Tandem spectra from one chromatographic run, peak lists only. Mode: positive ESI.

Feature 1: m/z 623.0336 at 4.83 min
(623.0316, 100%)
(540.0046, 97%)
(477.9875, 39%)
(558.0200, 36%)
(475.9933, 24%)
(455.9880, 20%)
(393.9680, 16%)
(415.9727, 16%)
(413.9738, 14%)
(331.9496, 14%)
(541.0119, 12%)
(351.9585, 9%)
(457.9843, 7%)
(289.9458, 7%)

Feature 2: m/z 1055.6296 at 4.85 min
(504.3109, 100%)
(522.3218, 46%)
(502.2961, 42%)
(520.3111, 34%)
(505.3193, 25%)
(540.3289, 21%)
(556.3236, 19%)
(464.2765, 18%)
(538.3158, 18%)
(523.3314, 16%)
(503.3036, 11%)
(465.2869, 9%)
(462.2705, 8%)
(506.2981, 7%)

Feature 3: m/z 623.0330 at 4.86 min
(540.0060, 100%)
(623.0330, 92%)
(477.9902, 38%)
(558.0170, 33%)
(475.9951, 23%)
(393.9702, 21%)
(455.9863, 20%)
(413.9760, 14%)
(415.9710, 14%)
(541.0037, 12%)
(331.9537, 11%)
(351.9606, 10%)
(289.9435, 8%)
(457.9822, 7%)

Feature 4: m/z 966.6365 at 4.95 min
(504.3123, 100%)
(522.3218, 54%)
(505.3171, 31%)
(523.3262, 18%)
(502.2998, 15%)
(520.3062, 13%)
(506.3192, 10%)
(540.3326, 9%)
(379.2979, 7%)
(558.2858, 6%)
(558.3373, 5%)
(524.3227, 4%)
(503.2990, 4%)
(521.3085, 4%)

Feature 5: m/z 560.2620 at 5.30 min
(560.2629, 100%)
(148.0052, 70%)
(142.9402, 41%)
(504.3106, 25%)
(253.1988, 20%)
(526.2855, 17%)
(126.0235, 11%)
(505.2900, 11%)
(147.1221, 9%)
(135.1185, 9%)
(241.1960, 8%)
(145.0987, 8%)
(459.3456, 8%)
(505.3225, 8%)

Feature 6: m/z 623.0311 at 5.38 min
(623.0338, 100%)
(540.0070, 96%)
(477.9908, 46%)
(558.0184, 39%)
(393.9692, 24%)
(475.9948, 24%)
(455.9857, 22%)
(413.9740, 16%)
(415.9730, 14%)
(331.9535, 14%)
(541.0060, 12%)
(351.9607, 9%)
(478.9906, 7%)
(457.9897, 7%)

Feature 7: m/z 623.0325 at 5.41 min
(540.0051, 100%)
(623.0315, 99%)
(477.9890, 45%)
(558.0184, 36%)
(393.9703, 25%)
(475.9940, 24%)
(455.9868, 20%)
(413.9738, 19%)
(415.9702, 15%)
(331.9529, 14%)
(541.0108, 12%)
(351.9626, 10%)
(289.9440, 9%)
(457.9834, 8%)

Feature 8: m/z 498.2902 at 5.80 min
(184.0721, 100%)
(125.0017, 17%)
(339.2595, 15%)
(147.1176, 13%)
(209.1210, 12%)
(185.0772, 10%)
(319.2479, 9%)
(158.1144, 9%)
(464.2573, 8%)
(161.0980, 8%)
(199.1483, 8%)
(157.1057, 6%)
(211.1082, 6%)
(123.0481, 6%)

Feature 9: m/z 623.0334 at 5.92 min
(540.0071, 100%)
(623.0332, 80%)
(477.9890, 35%)
(558.0148, 28%)
(475.9919, 23%)
(455.9908, 18%)
(393.9727, 18%)
(415.9699, 15%)
(413.9749, 12%)
(331.9547, 11%)
(541.0074, 10%)
(351.9544, 9%)
(329.9587, 6%)
(287.9465, 6%)

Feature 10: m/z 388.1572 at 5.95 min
(370.1454, 100%)
(371.1428, 34%)
(190.0353, 14%)
(327.0762, 14%)
(206.0258, 12%)
(328.0946, 11%)
(178.0310, 8%)
(372.1577, 8%)
(171.1203, 7%)
(208.0296, 7%)
(149.1019, 6%)
(215.0173, 5%)
(340.1035, 5%)
(373.1543, 5%)

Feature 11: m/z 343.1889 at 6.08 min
(151.0763, 100%)
(179.0696, 67%)
(123.0815, 40%)
(149.0970, 37%)
(327.0778, 20%)
(147.0413, 19%)
(121.0650, 15%)
(152.0789, 12%)
(150.1017, 11%)
(301.1397, 10%)
(286.1037, 10%)
(180.0760, 8%)
(233.0247, 7%)
(122.0582, 7%)

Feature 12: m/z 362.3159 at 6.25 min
(362.3146, 100%)
(139.0736, 21%)
(126.0653, 16%)
(138.0714, 15%)
(292.2968, 13%)
(124.0464, 10%)
(109.0993, 6%)
(255.2240, 6%)
(140.0858, 5%)
(110.0987, 5%)
(334.3058, 5%)

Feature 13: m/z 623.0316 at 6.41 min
(623.0327, 100%)
(540.0060, 98%)
(477.9884, 45%)
(558.0162, 30%)
(475.9939, 27%)
(393.9706, 25%)
(455.9863, 25%)
(413.9742, 20%)
(415.9711, 18%)
(331.9533, 15%)
(541.0078, 12%)
(351.9562, 9%)
(478.9862, 7%)
(287.9458, 7%)

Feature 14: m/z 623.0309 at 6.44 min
(540.0069, 100%)
(623.0311, 86%)
(477.9893, 45%)
(558.0159, 33%)
(393.9683, 22%)
(455.9882, 20%)
(475.9917, 19%)
(413.9737, 17%)
(541.0132, 16%)
(331.9507, 13%)
(415.9741, 11%)
(351.9597, 10%)
(289.9429, 9%)
(457.9838, 9%)

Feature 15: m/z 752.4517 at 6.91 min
(177.0343, 100%)
(306.0727, 40%)
(165.0897, 26%)
(130.0502, 17%)
(288.0647, 15%)
(324.0784, 11%)
(179.0357, 11%)
(184.0730, 11%)
(307.0761, 9%)
(560.2677, 9%)
(160.0047, 9%)
(176.9998, 9%)
(231.0471, 9%)
(196.0464, 7%)

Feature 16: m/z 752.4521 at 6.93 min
(177.0340, 100%)
(306.0730, 31%)
(184.0732, 24%)
(165.0872, 24%)
(288.0663, 15%)
(178.0184, 11%)
(179.0267, 11%)
(130.0410, 11%)
(307.0827, 9%)
(324.0833, 9%)
(135.0026, 7%)
(307.0627, 7%)
(226.9617, 7%)
(256.2076, 6%)

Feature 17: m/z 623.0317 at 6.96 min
(623.0316, 100%)
(540.0026, 97%)
(558.0175, 38%)
(477.9868, 32%)
(393.9669, 24%)
(475.9930, 22%)
(455.9892, 19%)
(413.9742, 19%)
(351.9648, 16%)
(541.0051, 15%)
(415.9703, 13%)
(289.9456, 11%)
(287.9399, 10%)
(331.9549, 9%)

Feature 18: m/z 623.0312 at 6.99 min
(540.0055, 100%)
(623.0330, 79%)
(477.9866, 39%)
(558.0167, 37%)
(475.9919, 27%)
(413.9757, 23%)
(415.9759, 23%)
(393.9674, 22%)
(455.9853, 17%)
(331.9566, 14%)
(289.9409, 13%)
(351.9633, 10%)
(541.0104, 10%)
(559.0177, 8%)

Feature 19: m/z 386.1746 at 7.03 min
(386.1754, 100%)
(222.0552, 10%)
(192.0480, 10%)
(194.0579, 6%)
(356.1347, 6%)
(107.0892, 5%)
(179.0411, 5%)
(194.0241, 4%)
(343.1205, 4%)
(356.1074, 3%)
(223.0756, 3%)
(344.1172, 3%)
(207.0696, 3%)
(345.1218, 3%)

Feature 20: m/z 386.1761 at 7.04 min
(386.1754, 100%)
(222.0553, 12%)
(356.1358, 11%)
(179.0380, 9%)
(194.0626, 7%)
(192.0474, 7%)
(344.1321, 7%)
(165.0914, 6%)
(370.1439, 5%)
(357.1288, 5%)
(180.1168, 4%)
(327.0743, 4%)
(371.1615, 4%)
(375.1188, 4%)

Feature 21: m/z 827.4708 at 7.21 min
(365.1690, 100%)
(366.1736, 24%)
(184.0743, 11%)

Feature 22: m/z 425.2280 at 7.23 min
(365.1702, 100%)
(366.1753, 36%)
(367.1752, 14%)
(216.9904, 5%)
(289.0377, 5%)
(184.0756, 3%)
(146.9884, 3%)

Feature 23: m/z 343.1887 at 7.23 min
(151.0761, 100%)
(149.0964, 43%)
(123.0811, 41%)
(179.0718, 40%)
(184.0727, 19%)
(147.0450, 15%)
(164.0502, 12%)
(121.0665, 11%)
(164.1216, 10%)
(152.0779, 9%)
(301.1431, 9%)
(265.2770, 7%)
(149.0591, 7%)
(180.0768, 7%)

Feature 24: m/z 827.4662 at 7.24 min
(365.1707, 100%)
(184.0744, 59%)
(366.1762, 25%)
(365.1137, 12%)
(367.1809, 7%)
(264.2693, 7%)
(425.2257, 6%)
(138.0534, 3%)
(184.0367, 3%)

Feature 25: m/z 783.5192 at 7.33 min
(184.0735, 100%)
(666.4857, 16%)
(542.4633, 13%)
(185.0760, 11%)
(725.5627, 9%)
(725.5151, 7%)
(184.0078, 6%)
(200.9658, 6%)
(146.9853, 5%)
(726.5417, 5%)
(426.1256, 4%)
(667.4903, 4%)
(667.4402, 4%)
(378.9201, 4%)

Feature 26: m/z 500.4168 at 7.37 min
(216.1132, 100%)
(500.4192, 91%)
(482.4092, 79%)
(483.4136, 28%)
(217.1232, 23%)
(199.1419, 5%)
(216.0488, 5%)
(484.4202, 5%)
(201.1021, 4%)
(135.0066, 3%)
(218.0848, 3%)

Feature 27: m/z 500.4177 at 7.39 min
(500.4203, 100%)
(482.4071, 80%)
(216.1138, 75%)
(483.4146, 17%)
(217.1149, 9%)
(184.0808, 5%)
(188.1212, 4%)
(484.3270, 3%)
(158.9484, 3%)
(484.3786, 3%)
(320.2521, 2%)
(385.2143, 2%)

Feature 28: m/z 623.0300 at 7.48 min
(623.0328, 100%)
(540.0043, 90%)
(477.9887, 47%)
(558.0170, 35%)
(475.9993, 27%)
(393.9675, 25%)
(455.9843, 24%)
(413.9759, 21%)
(415.9732, 19%)
(331.9542, 14%)
(541.0033, 13%)
(289.9399, 10%)
(457.9684, 9%)
(351.9620, 9%)

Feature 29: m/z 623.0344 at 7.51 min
(540.0081, 100%)
(623.0334, 99%)
(477.9890, 37%)
(558.0206, 26%)
(393.9701, 20%)
(415.9715, 18%)
(475.9876, 16%)
(413.9784, 13%)
(331.9522, 12%)
(455.9827, 12%)
(351.9588, 10%)
(541.0074, 9%)
(457.9833, 9%)
(289.9430, 8%)

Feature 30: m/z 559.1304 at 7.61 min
(559.1349, 100%)
(393.1894, 3%)

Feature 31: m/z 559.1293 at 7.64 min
(559.1302, 100%)
(216.9194, 8%)
(300.0673, 6%)
(148.9033, 4%)
(299.0565, 4%)
(376.1960, 4%)
(287.1375, 4%)
(157.0157, 4%)

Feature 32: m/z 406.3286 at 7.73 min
(184.0706, 100%)
(264.2729, 28%)
(265.2731, 13%)
(360.3141, 10%)
(264.2243, 6%)
(199.1067, 6%)
(262.2499, 5%)
(185.0660, 5%)
(157.0138, 5%)
(236.2189, 5%)

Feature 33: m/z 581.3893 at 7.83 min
(581.3921, 100%)
(467.3467, 67%)
(137.0352, 61%)
(468.3580, 34%)
(298.0823, 31%)
(467.2919, 21%)
(299.0904, 16%)
(165.0917, 12%)
(220.0458, 9%)
(397.3633, 6%)
(252.8778, 6%)
(300.1183, 6%)
(378.3535, 5%)
(184.0808, 5%)

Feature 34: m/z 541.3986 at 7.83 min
(165.0933, 100%)
(256.2640, 32%)
(284.2891, 28%)
(311.2944, 26%)
(283.2644, 18%)
(166.0978, 16%)
(165.0660, 13%)
(312.2765, 8%)
(277.1070, 7%)
(200.9520, 6%)
(311.2576, 6%)
(257.2754, 6%)
(148.0069, 6%)
(205.1229, 6%)

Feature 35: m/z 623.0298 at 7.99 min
(540.0030, 100%)
(623.0345, 81%)
(477.9915, 37%)
(475.9911, 33%)
(558.0137, 31%)
(393.9707, 24%)
(413.9822, 19%)
(415.9717, 16%)
(455.9841, 16%)
(331.9529, 15%)
(541.0106, 13%)
(351.9610, 11%)
(353.9549, 9%)
(289.9492, 9%)

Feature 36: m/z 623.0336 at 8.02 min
(540.0045, 100%)
(623.0299, 82%)
(477.9866, 43%)
(558.0169, 30%)
(475.9929, 28%)
(393.9700, 23%)
(455.9884, 21%)
(415.9736, 19%)
(413.9747, 18%)
(331.9514, 16%)
(541.0060, 13%)
(351.9511, 13%)
(353.9517, 11%)
(457.9862, 10%)

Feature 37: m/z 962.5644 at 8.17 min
(204.0883, 100%)
(682.6424, 22%)
(186.0807, 19%)
(226.9465, 12%)
(569.2180, 11%)
(683.6513, 10%)
(140.0635, 9%)
(723.5446, 9%)
(200.9537, 8%)
(158.9653, 8%)
(715.2745, 8%)
(366.1360, 8%)
(420.8213, 7%)
(571.2255, 7%)

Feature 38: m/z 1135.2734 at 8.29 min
(1133.2719, 100%)
(1135.2891, 66%)
(1133.1798, 16%)
(226.9528, 9%)
(1132.7552, 9%)
(723.5477, 8%)
(725.5490, 8%)
(216.9097, 7%)
(184.0771, 7%)
(240.0977, 7%)
(723.4786, 7%)
(776.6190, 7%)
(516.8317, 7%)
(724.5878, 7%)

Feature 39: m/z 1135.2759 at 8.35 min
(1135.2817, 100%)
(1133.2800, 71%)
(723.5325, 16%)
(200.9486, 15%)
(264.2704, 13%)
(226.9400, 11%)
(630.6002, 11%)
(299.0657, 10%)
(132.9852, 9%)
(431.0810, 9%)
(223.9571, 9%)
(135.0056, 8%)
(156.9592, 8%)
(513.9979, 8%)

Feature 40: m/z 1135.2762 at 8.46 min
(1135.2756, 100%)
(1133.2947, 96%)
(226.9509, 18%)
(200.9556, 17%)
(1133.1360, 14%)
(357.0582, 14%)
(239.0959, 13%)
(431.0915, 12%)
(167.0650, 11%)
(835.6635, 11%)
(738.5039, 10%)
(184.0760, 9%)
(666.4627, 9%)
(468.8754, 8%)

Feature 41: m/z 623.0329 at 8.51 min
(540.0068, 100%)
(623.0346, 90%)
(477.9828, 47%)
(558.0162, 47%)
(455.9890, 31%)
(393.9696, 29%)
(475.9897, 21%)
(415.9732, 19%)
(413.9787, 14%)
(477.9313, 13%)
(541.0063, 12%)
(331.9501, 12%)
(351.9622, 11%)
(125.9940, 10%)

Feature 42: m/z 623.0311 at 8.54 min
(540.0034, 100%)
(623.0334, 79%)
(477.9901, 35%)
(475.9983, 25%)
(558.0114, 19%)
(393.9623, 19%)
(455.9865, 16%)
(413.9766, 15%)
(541.0090, 12%)
(415.9715, 10%)
(475.9620, 10%)
(291.9353, 9%)
(351.9564, 7%)
(352.9347, 7%)

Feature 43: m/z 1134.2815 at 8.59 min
(1134.2798, 100%)
(226.9538, 12%)
(429.0979, 8%)
(355.0517, 8%)
(285.0100, 7%)
(356.0790, 7%)
(360.0284, 6%)
(200.9487, 5%)
(430.9235, 5%)
(723.5303, 5%)
(722.3577, 5%)
(369.0834, 4%)
(446.8875, 4%)
(237.1510, 4%)

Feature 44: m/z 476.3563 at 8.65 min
(458.3419, 100%)
(192.0462, 55%)
(458.3031, 33%)
(459.3474, 25%)
(193.0529, 24%)
(194.0661, 14%)
(135.0026, 13%)
(460.3469, 11%)
(192.0151, 11%)
(191.9628, 10%)
(459.2227, 7%)
(184.9001, 5%)

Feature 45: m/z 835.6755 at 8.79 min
(184.0742, 100%)
(226.9551, 29%)
(776.5828, 14%)
(185.0681, 12%)
(146.9839, 9%)
(652.5270, 9%)
(184.0243, 9%)
(158.9646, 7%)
(362.9214, 7%)
(652.5961, 7%)
(778.5711, 7%)
(200.9606, 6%)
(654.5977, 6%)
(651.5288, 6%)

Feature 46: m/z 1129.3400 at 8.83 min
(355.0673, 100%)
(239.0948, 90%)
(299.0625, 85%)
(226.9534, 67%)
(429.0923, 63%)
(430.0919, 53%)
(356.0659, 43%)
(359.0358, 41%)
(240.0951, 40%)
(295.1042, 36%)
(225.0446, 34%)
(167.0563, 34%)
(415.0386, 26%)
(416.0418, 26%)

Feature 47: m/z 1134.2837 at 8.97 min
(1134.2782, 100%)
(226.9526, 21%)
(239.0916, 17%)
(355.0720, 12%)
(300.0667, 11%)
(431.0773, 9%)
(357.0723, 9%)
(241.0894, 8%)
(356.0719, 6%)
(429.0707, 6%)
(240.0934, 6%)
(301.0569, 6%)
(420.8835, 6%)
(225.0542, 5%)

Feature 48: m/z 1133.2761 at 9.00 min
(1133.2789, 100%)
(239.0970, 24%)
(300.0619, 21%)
(355.0720, 18%)
(226.9544, 16%)
(356.0716, 15%)
(359.0254, 14%)
(299.0592, 13%)
(429.0913, 12%)
(431.0892, 11%)
(225.0354, 11%)
(167.0547, 11%)
(357.0639, 9%)
(556.8762, 8%)

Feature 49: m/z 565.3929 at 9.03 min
(298.0909, 100%)
(226.9526, 58%)
(565.3955, 52%)
(158.9651, 36%)
(137.0341, 32%)
(299.1053, 12%)
(299.0836, 8%)
(135.0036, 8%)
(311.2849, 7%)
(362.9208, 7%)
(184.8945, 6%)
(227.9494, 5%)
(310.2777, 5%)
(256.9173, 4%)

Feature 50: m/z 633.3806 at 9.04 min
(159.0150, 100%)
(565.3942, 61%)
(226.9510, 51%)
(566.4028, 35%)
(137.0347, 31%)
(158.9666, 20%)
(451.3474, 9%)
(128.9493, 7%)
(160.0155, 6%)
(294.9386, 6%)
(294.8440, 6%)
(134.9993, 6%)
(227.0927, 5%)
(238.0066, 5%)

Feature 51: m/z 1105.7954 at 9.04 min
(564.3886, 100%)
(565.3949, 83%)
(566.3889, 21%)
(226.9538, 7%)
(298.0878, 6%)
(216.9251, 3%)
(567.3954, 3%)
(430.9236, 3%)

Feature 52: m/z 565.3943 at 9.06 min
(226.9543, 100%)
(298.0954, 98%)
(158.9650, 50%)
(565.4016, 39%)
(299.1004, 18%)
(299.0782, 16%)
(184.8919, 14%)
(158.9363, 11%)
(135.0072, 9%)
(227.9477, 8%)
(298.0384, 7%)
(451.3468, 7%)
(137.0307, 7%)
(354.2245, 7%)

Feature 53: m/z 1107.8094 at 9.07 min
(564.3814, 100%)
(565.3901, 61%)
(226.9512, 28%)
(566.4044, 26%)
(565.3171, 19%)
(430.9182, 17%)
(564.2881, 14%)
(158.9686, 13%)
(355.0737, 12%)
(299.0595, 11%)
(362.9268, 10%)
(200.9533, 9%)
(239.1027, 8%)
(326.8914, 8%)

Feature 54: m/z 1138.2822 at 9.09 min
(1136.2793, 100%)
(1135.2854, 80%)
(1134.2683, 43%)
(226.9520, 36%)
(1138.2690, 35%)
(1133.2896, 19%)
(294.9323, 11%)
(1135.1522, 11%)
(216.9273, 10%)
(1135.0562, 9%)
(1136.1080, 8%)
(430.9102, 6%)
(1134.1274, 6%)
(1135.9611, 6%)

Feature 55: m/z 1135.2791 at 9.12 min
(1135.2721, 100%)
(1133.2804, 85%)
(226.9534, 22%)
(239.0968, 10%)
(431.0919, 9%)
(336.9354, 7%)
(158.9684, 6%)
(592.8238, 5%)
(1132.9674, 5%)
(356.0746, 5%)
(362.9199, 5%)
(556.8760, 5%)
(299.0569, 5%)
(301.0613, 5%)

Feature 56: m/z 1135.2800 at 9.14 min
(1135.2793, 100%)
(1133.2769, 89%)
(226.9469, 30%)
(355.0700, 9%)
(1133.1025, 9%)
(430.0884, 8%)
(299.0593, 8%)
(356.0718, 8%)
(1133.1495, 8%)
(240.0965, 8%)
(362.9073, 7%)
(431.1031, 6%)
(216.9321, 6%)
(564.3959, 6%)

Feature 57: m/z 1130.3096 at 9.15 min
(239.0938, 100%)
(429.0885, 88%)
(355.0657, 63%)
(299.0608, 63%)
(226.9468, 52%)
(359.0251, 39%)
(225.0466, 31%)
(216.9235, 30%)
(357.0629, 27%)
(430.0915, 26%)
(369.1228, 24%)
(240.0973, 23%)
(373.0693, 22%)
(300.0542, 21%)

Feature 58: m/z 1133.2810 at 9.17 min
(1133.2745, 100%)
(239.0958, 34%)
(299.0605, 26%)
(359.0240, 24%)
(429.0860, 23%)
(240.0981, 20%)
(355.0714, 19%)
(225.0444, 16%)
(167.0547, 12%)
(300.0653, 11%)
(357.0631, 10%)
(431.0606, 9%)
(356.0669, 9%)
(430.0963, 8%)

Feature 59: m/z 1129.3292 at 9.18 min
(239.0953, 100%)
(355.0651, 77%)
(429.0871, 66%)
(299.0617, 39%)
(359.0241, 37%)
(357.0738, 36%)
(356.0732, 34%)
(240.0929, 27%)
(431.0898, 27%)
(225.0423, 25%)
(221.0827, 22%)
(158.9626, 21%)
(167.0553, 21%)
(300.0717, 20%)

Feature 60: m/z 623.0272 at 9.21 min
(540.0112, 100%)
(623.0297, 83%)
(558.0190, 61%)
(477.9758, 45%)
(413.9829, 38%)
(393.9710, 30%)
(476.0015, 26%)
(455.9856, 25%)
(541.0129, 25%)
(226.9490, 21%)
(351.9567, 19%)
(415.9638, 19%)
(331.9549, 16%)
(216.9265, 16%)

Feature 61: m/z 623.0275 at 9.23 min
(623.0303, 100%)
(540.0021, 80%)
(477.9848, 40%)
(558.0150, 37%)
(226.9444, 27%)
(475.9962, 25%)
(393.9654, 21%)
(413.9699, 21%)
(287.9453, 18%)
(455.9818, 16%)
(541.0081, 16%)
(340.3562, 15%)
(216.9218, 13%)
(415.9609, 13%)

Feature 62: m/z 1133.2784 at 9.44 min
(1133.2726, 100%)
(355.0744, 27%)
(429.0799, 25%)
(356.0640, 22%)
(239.0989, 20%)
(299.0594, 20%)
(359.0293, 18%)
(226.9521, 16%)
(301.0620, 16%)
(167.0599, 15%)
(225.0446, 14%)
(430.0881, 13%)
(431.0891, 13%)
(430.9158, 12%)

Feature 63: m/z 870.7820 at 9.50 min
(226.9508, 100%)
(226.9225, 21%)
(362.9147, 18%)
(294.9350, 13%)
(270.9594, 11%)
(200.9556, 10%)
(206.8978, 9%)
(462.8840, 8%)
(158.9682, 8%)
(394.8800, 8%)
(430.8914, 8%)
(216.9190, 7%)
(326.9073, 7%)
(352.8944, 6%)

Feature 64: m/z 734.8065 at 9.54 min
(226.9507, 100%)
(158.9638, 31%)
(270.9751, 19%)
(200.9525, 18%)
(294.9394, 14%)
(216.9272, 10%)
(362.9277, 9%)
(327.2298, 8%)
(227.9596, 8%)
(226.9082, 7%)
(134.9998, 6%)
(190.9307, 6%)
(362.8279, 5%)
(732.5632, 5%)

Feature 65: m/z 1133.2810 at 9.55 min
(1133.2799, 100%)
(226.9513, 58%)
(355.0652, 53%)
(429.0918, 33%)
(239.0933, 28%)
(225.0434, 22%)
(356.0686, 21%)
(299.0615, 20%)
(430.0811, 20%)
(239.0603, 19%)
(300.0650, 18%)
(359.0301, 17%)
(430.9156, 16%)
(240.0976, 15%)

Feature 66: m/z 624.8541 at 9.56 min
(622.0311, 100%)
(216.9261, 29%)
(226.9536, 25%)
(540.0131, 19%)
(623.0350, 18%)
(158.9643, 15%)
(478.0013, 15%)
(539.9717, 10%)
(558.0111, 10%)
(218.9198, 8%)
(413.9852, 8%)
(393.9560, 7%)
(475.9720, 7%)
(621.8938, 6%)

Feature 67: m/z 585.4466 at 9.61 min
(585.4476, 100%)
(226.9558, 22%)
(216.9192, 16%)
(529.3892, 14%)
(158.9654, 13%)
(175.9543, 12%)
(175.0338, 8%)
(333.1658, 7%)
(384.9934, 6%)
(486.3702, 6%)
(284.8358, 5%)

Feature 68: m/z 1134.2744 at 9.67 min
(1134.2864, 100%)
(239.0963, 18%)
(226.9490, 18%)
(355.0686, 17%)
(299.0600, 16%)
(420.8826, 11%)
(357.0688, 10%)
(430.0938, 10%)
(930.2329, 9%)
(302.0601, 9%)
(362.9270, 8%)
(356.0811, 8%)
(218.9220, 8%)
(158.9521, 7%)

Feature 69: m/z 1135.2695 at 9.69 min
(1135.2809, 100%)
(1133.2728, 78%)
(226.9512, 37%)
(430.9213, 13%)
(355.0595, 12%)
(200.9472, 10%)
(216.9250, 9%)
(301.0560, 7%)
(225.0451, 7%)
(241.0975, 7%)
(362.9232, 6%)
(158.9622, 6%)
(227.9526, 6%)
(239.1057, 6%)

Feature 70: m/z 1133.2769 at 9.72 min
(1133.2831, 100%)
(239.0952, 34%)
(226.9536, 32%)
(357.0630, 24%)
(240.0966, 22%)
(299.0567, 22%)
(355.0658, 17%)
(420.8903, 17%)
(225.0487, 15%)
(429.0947, 15%)
(359.0278, 13%)
(430.0939, 13%)
(429.0405, 13%)
(356.0684, 13%)

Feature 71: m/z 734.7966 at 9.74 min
(226.9524, 100%)
(158.9612, 20%)
(135.0001, 14%)
(200.9435, 12%)
(324.8981, 11%)
(176.0552, 8%)
(259.1094, 8%)
(338.9595, 7%)
(362.9227, 7%)
(216.9162, 7%)
(252.8775, 7%)
(294.9490, 6%)
(268.9964, 6%)
(392.8869, 6%)

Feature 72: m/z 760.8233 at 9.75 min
(226.9511, 100%)
(216.9236, 57%)
(200.9574, 20%)
(158.9639, 17%)
(420.8770, 11%)
(352.8874, 11%)
(362.9175, 11%)
(422.8955, 9%)
(353.9173, 8%)
(226.8963, 8%)
(216.8891, 7%)
(218.9231, 6%)
(284.9273, 6%)
(294.9394, 5%)

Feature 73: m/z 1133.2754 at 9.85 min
(1133.2686, 100%)
(355.0660, 41%)
(356.0604, 35%)
(239.0915, 27%)
(300.0584, 25%)
(359.0259, 25%)
(226.9572, 24%)
(431.0815, 22%)
(299.0616, 20%)
(429.0757, 19%)
(241.0980, 18%)
(430.0682, 15%)
(430.9156, 15%)
(301.0519, 14%)

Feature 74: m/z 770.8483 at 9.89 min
(226.9513, 100%)
(362.9285, 17%)
(158.9638, 12%)
(294.9433, 8%)
(430.8869, 5%)
(200.9561, 4%)
(176.0608, 3%)
(265.9615, 3%)

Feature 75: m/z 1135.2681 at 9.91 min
(1135.2760, 100%)
(1133.2628, 88%)
(226.9551, 29%)
(430.9153, 19%)
(1133.1359, 16%)
(362.9192, 15%)
(158.9637, 13%)
(359.0272, 12%)
(299.0651, 11%)
(352.8982, 11%)
(357.0642, 10%)
(301.0352, 9%)
(358.0597, 9%)
(498.8916, 8%)

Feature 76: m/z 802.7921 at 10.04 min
(226.9513, 100%)
(158.9642, 19%)
(362.9276, 19%)
(270.9789, 14%)
(392.8846, 12%)
(294.9483, 11%)
(430.8991, 9%)
(336.9295, 9%)
(243.9214, 8%)
(226.8786, 7%)
(245.0390, 7%)
(402.9611, 6%)
(218.8502, 6%)
(327.2245, 6%)

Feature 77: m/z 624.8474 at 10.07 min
(622.0281, 100%)
(226.9462, 40%)
(623.0347, 33%)
(158.9644, 25%)
(540.0022, 21%)
(216.9239, 21%)
(218.9189, 10%)
(393.9747, 8%)
(621.8998, 8%)
(200.9563, 7%)
(539.9631, 7%)
(269.9250, 6%)
(291.9221, 6%)
(373.9648, 6%)

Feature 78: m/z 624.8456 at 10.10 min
(622.0258, 100%)
(226.9552, 36%)
(623.0267, 26%)
(158.9649, 23%)
(540.0038, 20%)
(216.9148, 14%)
(218.9183, 14%)
(477.9868, 10%)
(621.9235, 10%)
(125.9963, 8%)
(331.9500, 8%)
(539.9547, 7%)
(558.0226, 6%)
(393.9620, 6%)

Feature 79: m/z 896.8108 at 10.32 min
(226.9506, 100%)
(216.9247, 28%)
(420.8918, 24%)
(352.8922, 21%)
(294.9430, 15%)
(200.9561, 11%)
(498.8878, 9%)
(216.8931, 9%)
(135.0099, 8%)
(362.9202, 8%)
(158.9662, 7%)
(352.8633, 7%)
(422.8690, 6%)
(286.9079, 6%)

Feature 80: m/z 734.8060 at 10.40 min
(226.9519, 100%)
(200.9503, 18%)
(158.9621, 18%)
(294.9354, 13%)
(362.9232, 10%)
(244.9783, 7%)
(135.0027, 7%)
(396.9454, 6%)
(256.9132, 6%)
(260.9641, 6%)
(303.9842, 5%)
(673.4902, 5%)
(338.9715, 5%)
(270.9739, 5%)

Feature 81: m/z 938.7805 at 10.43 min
(226.9499, 100%)
(362.9246, 37%)
(158.9688, 14%)
(430.9180, 11%)
(462.8804, 11%)
(460.8640, 10%)
(294.9319, 10%)
(498.9068, 9%)
(270.9792, 9%)
(396.9273, 9%)
(566.9035, 8%)
(256.9610, 8%)
(200.9617, 6%)
(422.8825, 6%)

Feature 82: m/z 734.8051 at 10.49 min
(226.9542, 100%)
(158.9682, 36%)
(294.9384, 13%)
(135.0025, 10%)
(227.9501, 9%)
(270.9563, 9%)
(200.9511, 9%)
(362.9243, 8%)
(692.4962, 7%)
(379.9133, 7%)
(243.9351, 6%)
(254.8781, 6%)
(324.8964, 6%)
(258.9588, 6%)

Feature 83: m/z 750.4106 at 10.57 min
(709.3832, 100%)
(711.3925, 45%)
(710.3858, 37%)
(226.9514, 29%)
(270.9735, 23%)
(710.3383, 15%)
(711.3283, 13%)
(712.3926, 13%)
(709.2742, 12%)
(709.2401, 11%)
(135.0037, 8%)
(750.4033, 8%)
(176.0671, 8%)
(158.9683, 7%)

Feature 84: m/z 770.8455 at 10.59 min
(226.9517, 100%)
(158.9651, 23%)
(362.9289, 16%)
(294.9426, 12%)
(430.9149, 7%)
(227.9506, 5%)

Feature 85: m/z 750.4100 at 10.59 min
(709.3860, 100%)
(711.3775, 49%)
(710.3877, 43%)
(226.9524, 32%)
(270.9807, 23%)
(216.9252, 17%)
(158.9589, 14%)
(712.3903, 11%)
(709.2339, 10%)
(163.0038, 8%)
(406.9462, 7%)
(712.3407, 6%)
(598.9060, 6%)
(544.2670, 6%)

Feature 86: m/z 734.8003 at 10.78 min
(226.9501, 100%)
(158.9656, 33%)
(294.9341, 14%)
(200.9555, 11%)
(270.9731, 11%)
(176.0678, 9%)
(362.9039, 8%)
(691.4724, 7%)
(226.8775, 6%)
(132.9706, 6%)
(166.9123, 6%)
(395.9799, 6%)
(200.9095, 5%)
(324.8901, 5%)

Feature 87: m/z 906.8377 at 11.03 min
(226.9518, 100%)
(362.9297, 40%)
(430.9138, 27%)
(294.9432, 14%)
(158.9630, 9%)
(498.8967, 5%)
(639.0146, 4%)
(566.8954, 3%)

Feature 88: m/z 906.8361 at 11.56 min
(226.9512, 100%)
(362.9200, 31%)
(430.9120, 22%)
(294.9407, 15%)
(498.8921, 11%)
(158.9693, 7%)
(158.9496, 4%)
(363.9353, 3%)

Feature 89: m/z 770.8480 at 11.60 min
(226.9504, 100%)
(158.9648, 23%)
(294.9355, 15%)
(362.9188, 9%)
(227.9565, 5%)
(430.9078, 3%)

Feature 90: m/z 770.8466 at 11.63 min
(226.9515, 100%)
(158.9651, 18%)
(294.9348, 14%)
(362.9282, 14%)
(227.9504, 5%)
(430.9051, 5%)
(362.8741, 4%)
(135.0094, 4%)
(158.9142, 3%)

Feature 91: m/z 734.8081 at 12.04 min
(226.9500, 100%)
(158.9657, 28%)
(362.9203, 14%)
(324.8983, 8%)
(294.9398, 7%)
(261.0407, 7%)
(311.0133, 6%)
(148.9577, 6%)
(135.0052, 5%)
(228.9599, 5%)
(322.9621, 5%)
(325.2198, 5%)
(430.8936, 5%)
(329.0097, 5%)

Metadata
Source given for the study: animalia
Acquired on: maXis
Preparation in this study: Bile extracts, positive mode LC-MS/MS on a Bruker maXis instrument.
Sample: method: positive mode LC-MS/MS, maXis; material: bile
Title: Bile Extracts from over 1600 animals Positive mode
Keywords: Bile Acids, Animals, Bile Salts
